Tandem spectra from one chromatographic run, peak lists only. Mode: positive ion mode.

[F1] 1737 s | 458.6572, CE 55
m/e	int
56.4332	93
58.6943	81
58.8677	87
68.3342	89
216.7817	100

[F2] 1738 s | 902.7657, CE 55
m/e	int
83.0703	93
119.0876	94
163.1231	96
379.3761	100

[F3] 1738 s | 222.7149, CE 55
m/e	int
50.1320	88
50.6746	73
55.0403	85
58.0992	81
79.0065	91
93.4143	100

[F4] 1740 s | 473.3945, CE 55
m/e	int
54.0339	79
80.0160	87
136.9026	92
191.8996	100
196.8138	91

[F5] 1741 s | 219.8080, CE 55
m/e	int
57.5073	73
63.2546	92
63.5804	75
65.2671	100
67.0515	83
74.3699	83
75.9270	81
82.7387	91
93.3082	94
101.3952	99
109.4198	91
194.0459	94

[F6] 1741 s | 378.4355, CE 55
m/e	int
51.0979	76
58.1781	67
61.4682	85
71.4135	75
80.7987	77
101.7806	86
105.4772	79
201.8740	78
205.5450	100
292.9150	82

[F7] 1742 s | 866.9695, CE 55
m/e	int
60.4261	93
69.4887	95
71.5957	97
81.0848	100
133.8898	96
152.6883	98
297.7620	99

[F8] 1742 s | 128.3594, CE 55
m/e	int
54.5141	87
57.0857	79
60.4822	100
91.9855	86
94.1350	88
123.6180	98

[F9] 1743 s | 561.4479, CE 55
m/e	int
51.0766	77
53.9461	76
122.0158	88
213.0825	90
397.3199	100

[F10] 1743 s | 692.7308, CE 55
m/e	int
54.0730	79
108.1116	79
170.8636	86
174.0620	100
235.1821	85
422.7793	93
439.2223	85

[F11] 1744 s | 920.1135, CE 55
m/e	int
65.0879	72
70.9419	68
91.9872	83
115.9389	68
178.0301	75
718.5408	94
791.5242	91
879.2983	100

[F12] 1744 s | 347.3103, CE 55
m/e	int
52.0561	85
78.0108	96
140.8189	93
199.9429	90
227.1095	100
336.2039	88

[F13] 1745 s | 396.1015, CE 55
m/e	int
50.8922	70
60.7508	80
63.5880	75
67.5765	73
99.5961	80
150.4990	91
180.5025	83
267.9318	100
271.3834	85

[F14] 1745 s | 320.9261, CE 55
m/e	int
71.3930	91
74.2592	85
79.5047	84
88.5859	99
108.5674	81
112.0839	98
138.5983	100
141.9512	78
177.6561	81
246.8648	95

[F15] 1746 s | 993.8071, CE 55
m/e	int
76.9827	74
144.0203	75
194.9354	85
491.1743	97
517.9113	89
632.3167	89
656.1361	89
869.0997	100
887.4825	98

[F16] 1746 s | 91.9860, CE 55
m/e	int
53.8996	83
57.0109	87
57.8986	100
66.7793	99

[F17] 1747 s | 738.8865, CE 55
m/e	int
147.9230	94
187.9693	88
437.4453	91
717.7153	100

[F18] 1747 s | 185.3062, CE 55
m/e	int
50.1859	81
51.3374	75
51.4001	75
54.2736	86
66.1979	78
119.2785	100
123.5386	84
168.7196	77

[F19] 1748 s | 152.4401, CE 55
m/e	int
56.2432	78
57.3273	94
61.6953	92
71.2683	78
91.2022	100
97.4057	96
104.6335	88
119.8517	86
142.4693	84
150.0098	98

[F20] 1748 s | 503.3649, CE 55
m/e	int
58.8289	72
94.9786	95
429.7704	100

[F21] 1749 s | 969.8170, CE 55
m/e	int
85.9227	75
176.9466	85
223.7417	100
510.5200	97

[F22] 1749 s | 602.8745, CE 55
m/e	int
53.8711	70
55.6361	91
56.7090	67
57.1599	78
140.0015	71
144.6387	91
182.6823	100
493.3442	96

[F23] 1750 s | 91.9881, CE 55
m/e	int
52.9604	91
82.8163	100

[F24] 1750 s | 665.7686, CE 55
m/e	int
71.0780	86
268.2147	92
356.0317	92
367.0500	93
622.0486	100

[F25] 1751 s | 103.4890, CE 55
m/e	int
73.3846	100
77.8294	99
81.5041	88
96.6922	89

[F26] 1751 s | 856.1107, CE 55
m/e	int
84.0699	75
95.1192	81
143.9074	87
292.7584	100
332.3377	91
348.9381	89
408.9366	95

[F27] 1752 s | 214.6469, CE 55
m/e	int
136.0493	88
142.6863	100

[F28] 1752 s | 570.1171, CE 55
m/e	int
51.4172	64
56.4756	66
56.6169	71
57.0744	79
58.5342	68
112.2591	88
246.9084	83
277.8857	100

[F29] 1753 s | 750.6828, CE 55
m/e	int
90.8979	81
160.8152	91
288.7756	98
482.0864	100
731.0556	98

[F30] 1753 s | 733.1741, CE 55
m/e	int
54.0711	90
107.0984	78
258.9740	91
502.0166	100
584.1201	95

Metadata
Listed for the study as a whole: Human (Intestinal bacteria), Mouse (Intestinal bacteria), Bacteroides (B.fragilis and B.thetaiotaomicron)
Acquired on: Thermo Q-Exactive HF
This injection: method: Fmoc-derivatization-LC-HRMS; time: 24 h; material: culture medium supernatant; treatment: 13C-labelled inulin tracer
Data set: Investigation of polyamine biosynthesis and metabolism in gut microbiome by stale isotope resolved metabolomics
